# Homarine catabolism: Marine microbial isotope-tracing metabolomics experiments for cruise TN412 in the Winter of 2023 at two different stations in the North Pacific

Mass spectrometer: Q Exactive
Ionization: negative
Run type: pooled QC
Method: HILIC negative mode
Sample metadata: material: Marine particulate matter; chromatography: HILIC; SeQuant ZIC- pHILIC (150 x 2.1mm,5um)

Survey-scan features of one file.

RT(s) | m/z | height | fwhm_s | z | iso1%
1485 | 258.909 | 1.9e5 | 6 | - | -
1485 | 115.050 | 1.6e5 | 13 | - | -
1486 | 443.354 | 2.1e5 | 12 | - | -
1487 | 226.054 | 1.5e5 | 51 | - | -
1487 | 214.080 | 1.3e5 | 27 | - | -
1488 | 463.350 | 3.5e5 | 11 | - | -
1488 | 145.983 | 3.2e5 | 16 | - | -
1488 | 434.844 | 2.3e5 | 14 | - | -
1488 | 61.115 | 2.3e5 | 15 | - | -
1488 | 247.931 | 1.7e5 | 16 | - | -
1489 | 516.831 | 2.3e5 | 9 | - | -
1489 | 343.896 | 2.3e5 | 15 | - | -
1489 | 524.831 | 2.2e5 | 17 | - | -
1490 | 311.892 | 5.0e5 | 20 | - | -
1490 | 61.001 | 4.2e5 | 16 | - | -
1490 | 727.759 | 3.2e5 | 10 | - | -
1490 | 193.073 | 2.6e5 | 22 | - | -
1490 | 168.041 | 2.4e5 | 12 | - | -
1490 | 496.835 | 2.1e5 | 7 | - | -
1490 | 609.787 | 2.0e5 | 13 | - | -
1490 | 402.372 | 1.5e5 | 6 | - | -
1491 | 87.008 | 2.8e5 | 62 | - | -
1491 | 549.818 | 1.8e5 | 6 | - | -
1491 | 94.979 | 3.5e5 | 27 | - | -
1491 | 158.007 | 2.6e5 | 14 | - | -
1492 | 61.017 | 5.1e5 | 6 | - | -
1492 | 792.742 | 3.6e5 | 7 | - | -
1492 | 556.806 | 3.1e5 | 16 | - | -
1492 | 151.061 | 1.9e5 | 9 | - | -
1492 | 237.932 | 1.6e5 | 8 | - | -
1492 | 170.056 | 1.6e5 | 63 | - | -
1493 | 121.051 | 4.2e5 | 28 | - | -
1493 | 94.003 | 3.7e5 | 9 | - | -
1493 | 135.019 | 3.6e5 | 11 | - | -
1493 | 100.039 | 3.5e5 | 28 | - | -
1493 | 128.034 | 3.0e5 | 9 | - | -
1493 | 205.073 | 2.6e5 | 16 | - | -
1493 | 176.046 | 2.5e5 | 24 | - | -
1493 | 315.902 | 2.1e5 | 7 | - | -
1493 | 71.013 | 1.9e5 | 10 | - | -
1493 | 121.028 | 1.8e5 | 8 | - | -
1493 | 207.953 | 1.8e5 | 9 | - | -
1493 | 180.041 | 1.6e5 | 6 | - | -
1494 | 85.003 | 5.6e5 | 52 | - | -
1494 | 138.030 | 5.3e5 | 26 | - | -
1494 | 150.030 | 5.1e5 | 11 | - | -
1494 | 98.035 | 4.4e5 | 11 | - | -
1494 | 139.050 | 4.3e5 | 76 | - | -
1494 | 71.982 | 3.9e5 | 10 | - | -
1494 | 141.029 | 3.9e5 | 12 | - | -
1494 | 120.019 | 3.8e5 | 26 | - | -
1494 | 101.034 | 3.5e5 | 11 | - | -
1494 | 76.003 | 3.4e5 | 71 | - | -
1494 | 126.030 | 3.2e5 | 10 | - | -
1494 | 85.040 | 3.1e5 | 12 | - | -
1494 | 116.024 | 3.0e5 | 80 | - | -
1494 | 149.035 | 2.9e5 | 27 | - | -
1494 | 147.030 | 2.6e5 | 9 | - | -
1494 | 79.029 | 2.3e5 | 21 | - | -
1495 | 473.860 | 3.1e5 | 9 | - | -
1495 | 112.003 | 2.4e5 | 26 | - | -
1495 | 378.874 | 2.3e5 | 20 | - | -
1495 | 87.019 | 2.1e5 | 31 | - | -
1495 | 101.023 | 2.0e5 | 8 | - | -
1495 | 96.056 | 1.7e5 | 6 | - | -
1495 | 226.906 | 1.6e5 | 9 | - | -
1495 | 123.977 | 1.5e5 | 6 | - | -
1496 | 674.799 | 4.7e5 | 6 | - | -
1496 | 724.771 | 3.4e5 | 14 | - | -
1497 | 72.008 | 3.9e5 | 7 | - | -
